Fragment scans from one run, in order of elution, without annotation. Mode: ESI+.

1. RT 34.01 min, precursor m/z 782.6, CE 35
Mz 419.5 Int 126
Mz 437.2 Int 123
Mz 449.6 Int 104
Mz 472.4 Int 194
Mz 502.7 Int 166
Mz 520.8 Int 1000
Mz 557.3 Int 156
Mz 572.0 Int 357
Mz 649.0 Int 151
Mz 657.3 Int 521
Mz 671.5 Int 204
Mz 685.7 Int 744
Mz 695.5 Int 645
Mz 720.0 Int 136
Mz 724.5 Int 657
Mz 737.5 Int 267
Mz 765.3 Int 781
Mz 765.9 Int 248

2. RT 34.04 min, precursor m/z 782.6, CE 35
Mz 283.2 Int 79
Mz 293.1 Int 104
Mz 398.8 Int 275
Mz 422.1 Int 127
Mz 466.2 Int 64
Mz 476.3 Int 96
Mz 484.1 Int 83
Mz 486.3 Int 64
Mz 502.4 Int 404
Mz 520.5 Int 132
Mz 599.5 Int 106
Mz 663.6 Int 59
Mz 694.3 Int 82
Mz 697.4 Int 132
Mz 723.3 Int 1000
Mz 736.3 Int 146
Mz 755.4 Int 101
Mz 764.1 Int 88

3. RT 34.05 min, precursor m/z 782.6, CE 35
Mz 489.6 Int 245
Mz 494.3 Int 339
Mz 495.6 Int 311
Mz 502.4 Int 302
Mz 598.5 Int 170
Mz 600.2 Int 543
Mz 664.4 Int 483
Mz 665.5 Int 173
Mz 667.5 Int 292
Mz 671.6 Int 412
Mz 697.8 Int 170
Mz 701.6 Int 221
Mz 715.2 Int 779
Mz 724.6 Int 1000
Mz 737.6 Int 353
Mz 742.0 Int 244
Mz 765.3 Int 465
Mz 774.5 Int 235

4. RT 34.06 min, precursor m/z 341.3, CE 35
Mz 121.1 Int 33
Mz 123.1 Int 14
Mz 135.1 Int 42
Mz 137.2 Int 15
Mz 147.0 Int 15
Mz 159.2 Int 15
Mz 175.2 Int 14
Mz 205.1 Int 14
Mz 209.2 Int 24
Mz 211.1 Int 21
Mz 245.2 Int 15
Mz 247.3 Int 48
Mz 283.2 Int 14
Mz 295.3 Int 20
Mz 299.3 Int 17
Mz 305.4 Int 38
Mz 323.4 Int 1000
Mz 341.4 Int 30

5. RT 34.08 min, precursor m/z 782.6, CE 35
Mz 273.4 Int 149
Mz 330.3 Int 92
Mz 413.2 Int 142
Mz 447.0 Int 216
Mz 478.9 Int 73
Mz 502.6 Int 68
Mz 520.4 Int 304
Mz 599.3 Int 396
Mz 610.9 Int 67
Mz 619.4 Int 142
Mz 623.6 Int 83
Mz 645.8 Int 69
Mz 684.5 Int 347
Mz 722.5 Int 192
Mz 723.3 Int 1000
Mz 739.7 Int 65
Mz 764.6 Int 158
Mz 765.5 Int 69

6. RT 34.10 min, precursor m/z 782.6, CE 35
Mz 335.4 Int 696
Mz 358.1 Int 397
Mz 391.3 Int 286
Mz 502.6 Int 702
Mz 564.2 Int 606
Mz 609.4 Int 324
Mz 627.2 Int 229
Mz 671.7 Int 583
Mz 685.5 Int 208
Mz 691.6 Int 251
Mz 696.4 Int 314
Mz 700.0 Int 399
Mz 722.4 Int 492
Mz 724.5 Int 1000
Mz 743.1 Int 208
Mz 765.7 Int 867
Mz 766.4 Int 269
Mz 774.3 Int 593

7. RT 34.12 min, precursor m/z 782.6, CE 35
Mz 351.0 Int 39
Mz 467.6 Int 88
Mz 485.2 Int 40
Mz 502.3 Int 422
Mz 520.6 Int 33
Mz 533.2 Int 192
Mz 560.8 Int 100
Mz 585.8 Int 66
Mz 599.5 Int 259
Mz 609.0 Int 39
Mz 636.1 Int 50
Mz 697.1 Int 63
Mz 698.0 Int 128
Mz 705.5 Int 183
Mz 708.6 Int 39
Mz 719.1 Int 65
Mz 723.2 Int 1000
Mz 764.4 Int 174

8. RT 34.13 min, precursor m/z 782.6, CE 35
Mz 423.4 Int 209
Mz 468.2 Int 232
Mz 502.6 Int 1000
Mz 503.4 Int 501
Mz 521.2 Int 237
Mz 545.5 Int 176
Mz 653.4 Int 369
Mz 663.6 Int 196
Mz 673.6 Int 299
Mz 685.5 Int 281
Mz 699.2 Int 380
Mz 723.7 Int 332
Mz 724.6 Int 601
Mz 736.2 Int 177
Mz 737.6 Int 176
Mz 738.9 Int 433
Mz 765.5 Int 700
Mz 771.4 Int 180

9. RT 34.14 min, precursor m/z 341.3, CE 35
Mz 109.1 Int 30
Mz 121.0 Int 20
Mz 123.0 Int 22
Mz 135.1 Int 35
Mz 147.1 Int 19
Mz 149.1 Int 33
Mz 161.2 Int 16
Mz 209.1 Int 20
Mz 211.2 Int 16
Mz 217.2 Int 29
Mz 231.1 Int 20
Mz 247.3 Int 48
Mz 253.3 Int 19
Mz 295.3 Int 23
Mz 299.4 Int 19
Mz 305.2 Int 35
Mz 323.3 Int 1000
Mz 341.3 Int 24

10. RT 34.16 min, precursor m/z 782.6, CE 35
Mz 371.4 Int 89
Mz 502.4 Int 267
Mz 520.3 Int 551
Mz 526.3 Int 169
Mz 536.3 Int 63
Mz 540.6 Int 294
Mz 555.7 Int 74
Mz 581.4 Int 63
Mz 585.7 Int 166
Mz 599.5 Int 687
Mz 610.6 Int 94
Mz 657.1 Int 453
Mz 697.7 Int 77
Mz 722.4 Int 107
Mz 723.5 Int 1000
Mz 736.3 Int 308
Mz 764.1 Int 64
Mz 765.9 Int 71

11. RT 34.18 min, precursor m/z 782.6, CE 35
Mz 437.5 Int 238
Mz 443.3 Int 274
Mz 455.1 Int 357
Mz 463.6 Int 296
Mz 477.6 Int 224
Mz 483.7 Int 231
Mz 502.4 Int 298
Mz 503.7 Int 723
Mz 528.6 Int 376
Mz 635.6 Int 562
Mz 657.1 Int 234
Mz 671.4 Int 525
Mz 709.5 Int 348
Mz 724.4 Int 1000
Mz 736.7 Int 313
Mz 747.2 Int 285
Mz 765.3 Int 642
Mz 767.2 Int 278

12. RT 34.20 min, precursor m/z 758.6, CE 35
Mz 281.3 Int 651
Mz 333.9 Int 343
Mz 478.8 Int 355
Mz 496.5 Int 478
Mz 502.5 Int 785
Mz 503.7 Int 309
Mz 616.3 Int 350
Mz 624.1 Int 337
Mz 645.7 Int 764
Mz 646.6 Int 672
Mz 647.5 Int 775
Mz 659.4 Int 334
Mz 665.7 Int 428
Mz 723.4 Int 337
Mz 738.6 Int 394
Mz 739.4 Int 1000
Mz 740.5 Int 852
Mz 741.5 Int 613

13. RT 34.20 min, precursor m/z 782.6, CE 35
Mz 438.4 Int 63
Mz 470.4 Int 81
Mz 502.6 Int 329
Mz 520.4 Int 70
Mz 577.1 Int 95
Mz 599.6 Int 82
Mz 636.8 Int 60
Mz 645.2 Int 75
Mz 681.6 Int 75
Mz 684.5 Int 61
Mz 698.0 Int 51
Mz 719.1 Int 70
Mz 722.4 Int 295
Mz 723.3 Int 1000
Mz 736.0 Int 94
Mz 746.0 Int 60
Mz 764.2 Int 139
Mz 765.4 Int 62

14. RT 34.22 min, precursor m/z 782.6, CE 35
Mz 265.2 Int 158
Mz 359.2 Int 234
Mz 502.4 Int 144
Mz 503.4 Int 261
Mz 526.4 Int 317
Mz 561.1 Int 384
Mz 576.5 Int 254
Mz 598.5 Int 189
Mz 600.4 Int 283
Mz 607.7 Int 187
Mz 609.6 Int 179
Mz 633.2 Int 170
Mz 671.5 Int 261
Mz 695.6 Int 175
Mz 697.9 Int 238
Mz 724.6 Int 643
Mz 725.5 Int 210
Mz 765.2 Int 1000

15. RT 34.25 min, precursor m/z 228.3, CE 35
Mz 71.1 Int 59
Mz 85.0 Int 21
Mz 169.0 Int 22
Mz 170.1 Int 47
Mz 175.2 Int 19
Mz 184.4 Int 18
Mz 186.9 Int 1000
Mz 193.3 Int 43
Mz 200.2 Int 37
Mz 205.4 Int 20
Mz 207.0 Int 64
Mz 207.9 Int 44
Mz 210.2 Int 135
Mz 211.2 Int 124
Mz 213.2 Int 25
Mz 215.7 Int 26
Mz 218.9 Int 30
Mz 228.3 Int 471

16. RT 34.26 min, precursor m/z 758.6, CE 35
Mz 282.1 Int 326
Mz 299.8 Int 199
Mz 485.2 Int 277
Mz 496.4 Int 185
Mz 497.2 Int 173
Mz 503.0 Int 547
Mz 504.1 Int 350
Mz 520.4 Int 199
Mz 546.0 Int 280
Mz 574.2 Int 247
Mz 601.4 Int 289
Mz 603.4 Int 446
Mz 647.7 Int 747
Mz 659.3 Int 379
Mz 712.2 Int 191
Mz 723.4 Int 218
Mz 727.5 Int 587
Mz 741.5 Int 1000

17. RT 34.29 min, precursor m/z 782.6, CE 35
Mz 333.2 Int 219
Mz 470.2 Int 128
Mz 502.3 Int 485
Mz 511.3 Int 135
Mz 520.2 Int 459
Mz 525.4 Int 163
Mz 554.5 Int 234
Mz 682.7 Int 175
Mz 695.2 Int 290
Mz 696.6 Int 134
Mz 697.3 Int 135
Mz 713.8 Int 173
Mz 723.3 Int 1000
Mz 736.4 Int 386
Mz 739.0 Int 111
Mz 746.5 Int 180
Mz 763.5 Int 326
Mz 765.3 Int 169

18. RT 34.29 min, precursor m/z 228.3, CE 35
Mz 71.0 Int 30
Mz 85.1 Int 33
Mz 155.2 Int 19
Mz 168.2 Int 31
Mz 170.1 Int 33
Mz 175.3 Int 48
Mz 187.0 Int 1000
Mz 188.2 Int 25
Mz 193.3 Int 51
Mz 200.3 Int 20
Mz 206.9 Int 24
Mz 207.8 Int 59
Mz 210.2 Int 140
Mz 211.2 Int 105
Mz 213.0 Int 69
Mz 216.2 Int 34
Mz 219.0 Int 63
Mz 228.3 Int 290

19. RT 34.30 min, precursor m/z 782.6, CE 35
Mz 340.9 Int 204
Mz 478.6 Int 332
Mz 521.4 Int 851
Mz 545.3 Int 185
Mz 683.4 Int 252
Mz 699.0 Int 312
Mz 708.3 Int 263
Mz 717.1 Int 520
Mz 719.6 Int 308
Mz 724.8 Int 565
Mz 735.3 Int 244
Mz 744.9 Int 346
Mz 747.3 Int 268
Mz 749.7 Int 364
Mz 765.6 Int 1000
Mz 772.7 Int 227
Mz 780.6 Int 268
Mz 782.5 Int 197

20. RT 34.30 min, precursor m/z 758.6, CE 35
Mz 270.7 Int 268
Mz 379.1 Int 193
Mz 399.6 Int 226
Mz 478.5 Int 388
Mz 493.4 Int 196
Mz 496.2 Int 181
Mz 502.7 Int 584
Mz 503.5 Int 223
Mz 551.4 Int 249
Mz 597.3 Int 184
Mz 599.2 Int 295
Mz 618.4 Int 159
Mz 647.2 Int 335
Mz 647.8 Int 1000
Mz 674.2 Int 169
Mz 712.9 Int 293
Mz 723.3 Int 809
Mz 741.6 Int 394

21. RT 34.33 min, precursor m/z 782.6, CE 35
Mz 358.4 Int 85
Mz 468.4 Int 80
Mz 502.4 Int 198
Mz 504.9 Int 68
Mz 520.5 Int 229
Mz 523.1 Int 49
Mz 572.1 Int 38
Mz 577.4 Int 48
Mz 599.3 Int 100
Mz 622.7 Int 64
Mz 648.7 Int 41
Mz 651.2 Int 61
Mz 684.7 Int 64
Mz 695.2 Int 40
Mz 718.8 Int 83
Mz 722.4 Int 223
Mz 723.3 Int 1000
Mz 728.7 Int 74

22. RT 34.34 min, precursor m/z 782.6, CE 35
Mz 353.1 Int 177
Mz 355.1 Int 139
Mz 433.2 Int 601
Mz 446.0 Int 221
Mz 503.4 Int 491
Mz 520.2 Int 1000
Mz 586.5 Int 115
Mz 600.8 Int 262
Mz 611.7 Int 170
Mz 643.2 Int 162
Mz 685.4 Int 153
Mz 720.0 Int 166
Mz 723.2 Int 226
Mz 724.6 Int 779
Mz 734.5 Int 320
Mz 737.6 Int 335
Mz 765.3 Int 301
Mz 774.4 Int 421

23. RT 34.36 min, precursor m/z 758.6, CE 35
Mz 281.2 Int 667
Mz 341.4 Int 270
Mz 412.2 Int 445
Mz 478.4 Int 277
Mz 496.4 Int 272
Mz 587.3 Int 347
Mz 603.5 Int 396
Mz 645.6 Int 478
Mz 647.3 Int 707
Mz 657.1 Int 302
Mz 659.6 Int 677
Mz 660.6 Int 371
Mz 661.4 Int 296
Mz 738.2 Int 515
Mz 739.3 Int 1000
Mz 740.5 Int 516
Mz 741.2 Int 272
Mz 748.8 Int 294

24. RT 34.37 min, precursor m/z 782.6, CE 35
Mz 405.4 Int 34
Mz 453.5 Int 101
Mz 468.9 Int 71
Mz 502.6 Int 359
Mz 520.5 Int 382
Mz 541.5 Int 71
Mz 576.6 Int 100
Mz 579.0 Int 102
Mz 596.1 Int 63
Mz 597.6 Int 143
Mz 598.5 Int 123
Mz 599.4 Int 205
Mz 680.5 Int 90
Mz 697.1 Int 214
Mz 697.7 Int 157
Mz 700.6 Int 56
Mz 722.6 Int 478
Mz 723.4 Int 1000

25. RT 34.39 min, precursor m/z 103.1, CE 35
Mz 59.9 Int 1000
Mz 81.8 Int 693
Mz 82.5 Int 33
Mz 90.3 Int 139
Mz 90.9 Int 283
Mz 99.1 Int 14

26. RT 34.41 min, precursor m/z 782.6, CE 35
Mz 387.3 Int 77
Mz 403.5 Int 89
Mz 411.0 Int 84
Mz 467.4 Int 86
Mz 502.4 Int 940
Mz 504.5 Int 93
Mz 520.5 Int 419
Mz 526.3 Int 118
Mz 584.4 Int 141
Mz 585.6 Int 97
Mz 598.6 Int 144
Mz 599.7 Int 157
Mz 697.1 Int 86
Mz 718.6 Int 178
Mz 722.9 Int 438
Mz 723.6 Int 1000
Mz 735.6 Int 201
Mz 748.0 Int 80

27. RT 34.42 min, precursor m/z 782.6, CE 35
Mz 348.0 Int 258
Mz 447.3 Int 228
Mz 474.5 Int 337
Mz 502.7 Int 865
Mz 503.4 Int 600
Mz 520.3 Int 725
Mz 556.7 Int 924
Mz 600.6 Int 446
Mz 611.5 Int 472
Mz 629.5 Int 281
Mz 640.1 Int 388
Mz 644.7 Int 416
Mz 653.4 Int 241
Mz 698.0 Int 737
Mz 720.5 Int 441
Mz 724.3 Int 283
Mz 726.4 Int 323
Mz 765.4 Int 1000

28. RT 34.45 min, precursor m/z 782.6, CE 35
Mz 352.3 Int 87
Mz 359.2 Int 182
Mz 384.4 Int 105
Mz 501.9 Int 124
Mz 502.6 Int 457
Mz 520.2 Int 286
Mz 526.3 Int 174
Mz 581.7 Int 83
Mz 599.5 Int 186
Mz 615.9 Int 95
Mz 626.8 Int 126
Mz 682.5 Int 89
Mz 684.4 Int 129
Mz 697.7 Int 126
Mz 723.2 Int 1000
Mz 725.3 Int 104
Mz 736.5 Int 88
Mz 764.1 Int 99

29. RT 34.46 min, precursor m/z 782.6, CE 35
Mz 326.5 Int 159
Mz 370.8 Int 445
Mz 420.2 Int 711
Mz 421.4 Int 173
Mz 448.5 Int 150
Mz 503.5 Int 791
Mz 519.5 Int 211
Mz 521.5 Int 214
Mz 545.3 Int 272
Mz 558.9 Int 360
Mz 600.5 Int 215
Mz 671.7 Int 160
Mz 695.6 Int 254
Mz 720.5 Int 395
Mz 723.5 Int 231
Mz 724.4 Int 1000
Mz 737.0 Int 218
Mz 765.6 Int 633

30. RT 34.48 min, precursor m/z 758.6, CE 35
Mz 281.1 Int 413
Mz 282.2 Int 369
Mz 308.0 Int 362
Mz 335.4 Int 409
Mz 477.4 Int 365
Mz 478.4 Int 681
Mz 496.3 Int 364
Mz 573.6 Int 641
Mz 645.6 Int 832
Mz 646.5 Int 707
Mz 647.8 Int 966
Mz 659.5 Int 765
Mz 673.5 Int 469
Mz 711.9 Int 354
Mz 717.3 Int 448
Mz 740.3 Int 705
Mz 741.3 Int 1000
Mz 742.2 Int 471

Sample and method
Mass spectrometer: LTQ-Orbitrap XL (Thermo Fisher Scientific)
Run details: a blank or control run
Data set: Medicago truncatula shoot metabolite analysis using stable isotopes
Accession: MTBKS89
